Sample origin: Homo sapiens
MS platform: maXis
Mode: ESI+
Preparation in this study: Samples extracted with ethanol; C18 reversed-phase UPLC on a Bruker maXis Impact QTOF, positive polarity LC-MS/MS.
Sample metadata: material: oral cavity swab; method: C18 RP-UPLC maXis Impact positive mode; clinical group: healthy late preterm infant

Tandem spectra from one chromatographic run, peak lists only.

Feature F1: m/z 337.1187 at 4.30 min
(335.1970,100.00)
(337.1183,25.54)

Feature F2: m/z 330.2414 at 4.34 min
(105.0382,27.61)
(125.0645,11.83)
(127.1167,4.99)
(149.0659,100.00)
(150.0694,6.70)
(163.1183,6.29)
(181.1298,5.22)
(191.1138,7.91)
(209.1260,33.91)
(295.2013,4.42)

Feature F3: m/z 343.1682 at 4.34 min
(95.0896,5.51)
(105.0379,85.84)
(106.0412,7.36)
(111.0857,6.17)
(123.0835,12.07)
(125.1027,7.21)
(133.1079,5.72)
(149.1024,9.46)
(163.0830,100.00)
(164.0853,10.85)

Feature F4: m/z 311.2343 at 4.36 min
(105.0375,48.63)
(107.0900,12.68)
(123.0850,10.18)
(125.0645,8.19)
(125.0991,8.67)
(127.1152,14.14)
(149.0654,100.00)
(149.1024,11.78)
(191.1129,8.11)
(209.1269,12.90)

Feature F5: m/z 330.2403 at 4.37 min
(105.0374,24.94)
(125.0648,5.42)
(149.0658,100.00)
(150.0695,7.75)
(209.1257,13.61)

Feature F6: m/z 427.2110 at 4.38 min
(125.1017,8.38)
(127.0798,9.49)
(153.0950,8.18)
(167.1129,6.61)
(209.0864,12.32)
(209.1271,10.10)
(261.1327,6.06)
(351.2326,11.21)
(425.2328,30.49)
(427.2126,100.00)

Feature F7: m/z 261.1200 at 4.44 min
(105.0407,4.41)
(123.0854,4.52)
(149.0991,4.31)
(179.0099,5.90)
(197.0209,12.82)
(215.0304,14.67)
(216.0374,6.96)
(219.0215,5.05)
(259.1388,4.41)
(261.1213,100.00)

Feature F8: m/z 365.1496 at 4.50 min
(107.0887,26.81)
(149.0316,18.86)
(197.0196,17.37)
(215.0291,21.61)
(243.1093,15.99)
(305.1477,14.40)
(349.2142,17.69)
(363.1905,28.49)
(363.2256,33.15)
(365.1482,100.00)

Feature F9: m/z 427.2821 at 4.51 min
(105.0372,18.14)
(109.0693,13.40)
(145.1052,9.74)
(149.0639,10.94)
(149.1031,12.14)
(163.0801,12.42)
(221.1264,11.93)
(313.1071,10.72)
(425.2616,16.52)
(427.2823,100.00)

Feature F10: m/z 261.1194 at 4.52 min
(105.0404,9.08)
(106.0413,4.76)
(179.0090,6.21)
(197.0199,15.71)
(198.0243,5.57)
(215.0311,20.58)
(216.0314,7.71)
(219.0253,3.35)
(229.0459,2.73)
(261.1208,100.00)

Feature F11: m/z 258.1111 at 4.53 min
(95.0519,4.75)
(105.0376,100.00)
(106.0407,9.00)
(160.9973,7.50)
(163.0815,43.14)
(164.0851,5.07)
(179.0084,14.69)
(197.0196,25.71)
(215.0304,39.99)

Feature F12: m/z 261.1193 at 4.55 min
(105.0384,10.99)
(179.0076,10.02)
(197.0204,23.38)
(198.0235,6.48)
(211.0334,3.90)
(215.0299,32.03)
(216.0354,5.64)
(217.0328,4.57)
(219.0227,5.27)
(261.1196,100.00)
